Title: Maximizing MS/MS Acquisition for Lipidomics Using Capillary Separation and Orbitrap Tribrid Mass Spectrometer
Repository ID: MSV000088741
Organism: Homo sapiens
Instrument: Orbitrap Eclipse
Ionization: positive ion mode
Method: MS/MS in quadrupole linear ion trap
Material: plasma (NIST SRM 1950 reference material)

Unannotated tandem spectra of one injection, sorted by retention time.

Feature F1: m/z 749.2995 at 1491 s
102.1060 6
146.8961 6
184.1071 18
185.1171 3
286.2791 37
603.6420 3
625.5730 9
732.3230 100

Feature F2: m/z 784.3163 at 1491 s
95.8730 26
97.0810 19
98.0470 34
104.9720 32
111.0380 2
114.1360 3
125.8660 18
126.8820 27
127.8300 46
143.0810 2
144.0910 4
185.9550 15
265.2860 4
337.2400 3
339.3290 8
443.3280 6
445.2950 7
502.3830 55
504.4110 51
520.4060 22
522.3850 100
601.5681 46

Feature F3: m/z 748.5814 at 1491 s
81.0551 4
86.1131 4
93.0471 2
95.0700 5
109.1440 3
119.1120 2
135.0310 2
146.9570 44
184.1021 100
185.0621 5
186.0620 2
359.1901 6
361.2670 7
388.2531 3
390.2371 2
535.3570 2
591.4531 2
602.5660 21
623.5710 3
624.5900 62
647.5020 4

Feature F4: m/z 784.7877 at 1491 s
87.9980 5
88.9210 11
99.0500 4
99.9870 5
128.0480 2
183.0280 5
184.1810 100
185.1740 10
502.3970 2
504.4350 2
522.3770 4
601.5910 2

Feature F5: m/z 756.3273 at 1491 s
99.8650 3
104.9750 4
182.9940 7
183.8060 100
478.4190 4
496.4000 9
502.3390 4
575.5150 4

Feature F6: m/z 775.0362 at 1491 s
95.0350 28
183.9001 62
184.2280 28
240.1141 32
299.3361 32
383.9761 26
399.0531 42
399.6960 41
425.8661 100
429.8330 25
467.9470 80
482.7440 25
483.1140 40
508.0430 46
508.9951 61
509.8710 84
510.1890 100
513.6890 41
514.0801 51
514.9790 33
524.7191 35
526.2640 53
541.8940 59
562.7540 27
577.7790 68
590.8431 84
605.1370 72
715.0190 66

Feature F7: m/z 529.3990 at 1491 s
59.9920 2
80.9750 3
86.0321 5
103.0981 2
104.0680 82
105.0490 19
184.0230 100
185.0950 26
219.0710 2
258.2210 2
347.3841 3
369.3311 12
474.4040 8
495.4860 4
512.3840 19
513.5930 3

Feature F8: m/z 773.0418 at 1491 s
150.0750 12
167.0951 19
184.0390 100
198.1190 15
201.0951 13
221.0760 54
221.8561 18
225.1170 33
226.1060 18
239.0940 71
269.1790 15
296.2100 17
299.1931 19
299.9960 16
314.2580 46
374.1210 11
381.6701 20
422.4690 12
423.8180 22
490.0441 20
490.4290 17
490.7410 14
508.0901 21
511.8051 27
512.6100 23
548.8210 11
576.6700 13
756.3520 14

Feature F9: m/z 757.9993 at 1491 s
183.9610 100

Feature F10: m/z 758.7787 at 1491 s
183.9670 100
185.9560 4
479.3850 2
496.4010 4
497.4290 6
503.3720 3
576.5731 4

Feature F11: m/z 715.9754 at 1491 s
184.0720 20
356.8931 15
384.6920 80
385.1080 13
399.8340 61
425.7440 10
426.7290 57
427.0850 26
441.7770 26
442.8760 11
468.5031 16
468.9661 55
483.8361 30
509.9490 12
510.9640 100
511.8491 14
514.5360 18
514.8860 23
515.8410 16
521.9261 9
542.9590 43
549.9220 9
563.8770 9
564.1880 11
564.8630 12
579.0040 68
591.8591 14
605.9770 37

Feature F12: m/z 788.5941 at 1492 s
86.0940 7
87.1031 3
125.0370 2
184.1480 100
185.0641 48
186.0280 48
187.0260 11
188.0650 2
